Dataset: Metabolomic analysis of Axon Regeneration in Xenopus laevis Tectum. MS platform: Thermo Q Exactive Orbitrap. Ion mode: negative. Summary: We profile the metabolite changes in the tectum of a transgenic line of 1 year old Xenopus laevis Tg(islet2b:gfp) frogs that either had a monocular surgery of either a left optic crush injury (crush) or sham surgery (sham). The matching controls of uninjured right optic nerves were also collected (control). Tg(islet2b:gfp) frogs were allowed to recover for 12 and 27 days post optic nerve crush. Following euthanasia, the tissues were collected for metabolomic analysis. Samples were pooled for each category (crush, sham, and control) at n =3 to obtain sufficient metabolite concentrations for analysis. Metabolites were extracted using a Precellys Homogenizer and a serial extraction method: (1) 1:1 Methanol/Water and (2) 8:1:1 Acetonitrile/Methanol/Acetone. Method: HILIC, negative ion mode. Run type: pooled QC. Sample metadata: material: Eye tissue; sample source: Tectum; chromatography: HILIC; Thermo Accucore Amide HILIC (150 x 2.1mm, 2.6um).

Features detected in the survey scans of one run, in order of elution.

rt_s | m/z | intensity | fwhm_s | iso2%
424 | 107.044 | 7.5e4 | 39 | -
424 | 194.905 | 7.3e4 | 7 | -
424 | 116.920 | 6.0e4 | 5 | -
424 | 132.966 | 4.9e4 | 9 | -
426 | 162.838 | 7.9e5 | 8 | -
427 | 140.985 | 3.3e5 | 20 | -
427 | 102.956 | 3.2e5 | 20 | -
427 | 75.007 | 2.9e5 | 37 | -
427 | 129.055 | 1.4e5 | 7 | -
427 | 142.909 | 9.4e4 | 107 | -
427 | 132.966 | 5.6e4 | 9 | -
428 | 104.034 | 6.7e4 | 36 | -
429 | 214.135 | 4.5e5 | 13 | -
429 | 196.072 | 3.4e5 | 6 | -
429 | 135.970 | 1.8e5 | 5 | -
431 | 106.040 | 9.1e5 | 5 | -
431 | 80.974 | 2.0e5 | 15 | -
431 | 129.055 | 1.6e5 | 4 | -
431 | 83.024 | 1.1e5 | 4 | -
432 | 144.923 | 3.3e5 | 4 | -
432 | 115.920 | 3.2e5 | 4 | -
432 | 156.056 | 7.4e4 | 12 | -
432 | 206.944 | 5.8e4 | 67 | -
433 | 82.953 | 1.1e6 | 7 | -
433 | 214.135 | 6.1e5 | 3 | -
433 | 84.950 | 3.8e5 | 8 | -
433 | 167.931 | 3.7e5 | 49 | -
433 | 256.050 | 2.9e5 | 17 | -
433 | 135.970 | 2.6e5 | 8 | -
433 | 188.897 | 1.8e5 | 24 | -
433 | 140.912 | 1.6e5 | 21 | -
433 | 157.870 | 1.6e5 | 5 | -
433 | 200.069 | 1.6e5 | 29 | -
433 | 193.926 | 1.4e5 | 7 | -
433 | 190.894 | 1.2e5 | 31 | -
433 | 159.869 | 1.1e5 | 4 | -
433 | 169.928 | 1.1e5 | 75 | -
433 | 134.046 | 9.5e4 | 20 | -
433 | 250.112 | 8.1e4 | 14 | -
433 | 105.959 | 7.1e4 | 15 | -
